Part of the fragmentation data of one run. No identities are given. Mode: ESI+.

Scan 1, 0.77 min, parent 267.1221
95.051:573,95.087:527,99.045:485,123.082:529,136.064:542,167.070:938,184.992:528,187.030:471,209.079:999,245.014:500

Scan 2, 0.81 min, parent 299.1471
81.071:35,87.045:38,89.061:78,151.041:41,167.072:35,187.028:146,191.025:41,241.109:84,281.139:39,299.151:999

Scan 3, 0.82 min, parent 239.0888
89.060:503,95.051:99,95.087:89,99.045:82,105.034:175,133.086:267,163.075:176,181.052:84,194.947:106,195.123:999

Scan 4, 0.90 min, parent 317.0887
149.062:118,150.065:105,185.012:228,200.106:155,203.026:999,221.033:509,229.107:152,255.085:341,259.115:491,273.096:196

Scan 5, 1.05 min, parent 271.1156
87.045:707,89.061:349,95.050:373,99.046:662,103.041:998,109.066:378,114.093:999,133.087:550,153.093:777,213.093:609

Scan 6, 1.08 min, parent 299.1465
89.061:81,114.093:211,187.030:65,203.025:68,241.104:441,253.131:65,259.053:100,277.061:164,281.142:74,299.146:999

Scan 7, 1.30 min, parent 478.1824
113.072:119,115.088:41,151.040:72,159.076:999,160.082:41,176.103:716,177.108:47,303.091:120

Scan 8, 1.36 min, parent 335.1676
95.050:9,109.066:7,111.082:7,123.081:7,127.040:8,139.077:8,208.140:8,285.158:7,335.167:999

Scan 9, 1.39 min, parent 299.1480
86.098:28,87.046:48,89.061:46,99.046:54,116.072:54,151.041:54,229.157:40,251.131:52,281.136:128,299.146:999

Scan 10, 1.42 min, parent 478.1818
113.073:112,114.056:43,115.088:55,159.076:999,160.080:86,176.103:764,177.108:42

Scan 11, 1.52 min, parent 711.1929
123.046:535,127.041:999,135.046:332,139.041:936,163.039:514,247.060:512,271.064:315,287.060:309,291.087:366,409.093:442

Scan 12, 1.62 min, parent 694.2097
139.039:999,140.042:98,259.064:100,283.060:284,287.055:218,299.055:136,301.070:221,421.091:170,439.101:198,591.147:96

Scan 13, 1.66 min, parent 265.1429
99.045:501,119.087:448,135.082:592,165.091:438,175.075:509,175.114:406,187.112:467,203.106:480,247.137:404,265.147:999

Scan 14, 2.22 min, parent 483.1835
102.093:7,137.061:22,138.065:6,184.076:7,275.079:6,303.086:10,351.146:6,483.184:999

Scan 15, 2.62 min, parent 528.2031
155.070:40,181.049:999,182.053:104,199.060:89,325.091:77,343.102:61

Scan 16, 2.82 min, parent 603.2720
227.058:134,245.069:796,246.073:89,263.080:493,264.083:54,415.164:999,416.167:243,417.168:35

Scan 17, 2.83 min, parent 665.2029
227.059:221,245.069:999,246.073:99,263.080:650,264.084:72,415.164:861,416.167:204,477.098:78,495.109:192,496.111:47

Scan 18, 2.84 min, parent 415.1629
123.044:69,167.070:292,181.050:74,227.059:281,245.069:999,246.073:111,259.060:133,263.080:595,264.083:92,415.163:329

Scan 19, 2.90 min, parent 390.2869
85.065:45,99.044:65,125.098:46,149.023:999,150.027:58,167.034:114,167.107:49,209.153:62,291.195:110,309.206:111

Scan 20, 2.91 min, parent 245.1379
93.070:276,121.101:999,124.087:260,135.117:335,139.112:639,145.101:229,163.112:541,181.122:230,205.131:223,227.131:439

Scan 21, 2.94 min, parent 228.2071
95.050:90,105.034:999,149.060:430,150.063:40,163.028:219,179.001:57,181.038:48,197.012:306,207.054:137,215.023:104

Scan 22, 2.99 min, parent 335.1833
95.050:68,99.044:60,105.034:47,181.049:47,197.012:62,230.074:60,251.129:52,267.053:55,295.048:46,335.182:999

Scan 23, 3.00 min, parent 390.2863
99.044:56,107.086:46,109.065:36,125.096:61,149.023:999,150.027:54,167.034:101,291.195:61,309.206:64,327.217:40

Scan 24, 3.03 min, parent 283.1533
95.050:329,95.086:262,99.044:749,101.060:366,137.096:325,205.122:505,223.133:791,247.133:525,265.143:999,283.151:819

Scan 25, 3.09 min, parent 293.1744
93.071:612,95.086:641,99.044:817,107.086:774,109.065:603,119.087:527,123.081:681,125.096:742,149.096:530,293.178:999

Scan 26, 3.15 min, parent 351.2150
93.070:703,99.046:932,107.087:711,109.065:948,123.082:702,125.096:996,189.115:736,227.127:711,293.171:999,333.211:731

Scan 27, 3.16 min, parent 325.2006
95.050:455,99.044:797,107.086:543,109.065:477,123.081:597,125.096:545,137.060:617,163.078:500,251.162:774,325.204:999

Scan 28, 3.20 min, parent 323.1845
95.050:72,95.087:71,99.044:128,107.086:75,109.065:94,123.081:107,135.082:85,181.049:114,205.102:87,323.182:999

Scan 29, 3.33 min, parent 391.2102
99.044:63,125.096:90,149.023:999,150.027:99,167.034:117,213.111:60,227.127:48,333.167:55,373.192:71,391.209:500

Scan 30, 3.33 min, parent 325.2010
81.070:620,89.060:700,93.070:634,95.086:821,99.044:999,107.086:697,109.066:736,123.081:693,125.096:634,325.205:622

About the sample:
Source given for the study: environmental samples
Instrument: Q-Exactive
Preparation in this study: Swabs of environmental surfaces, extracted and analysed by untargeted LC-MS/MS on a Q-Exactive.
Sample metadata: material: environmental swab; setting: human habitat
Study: MS Human Habitat Group 2
Accession: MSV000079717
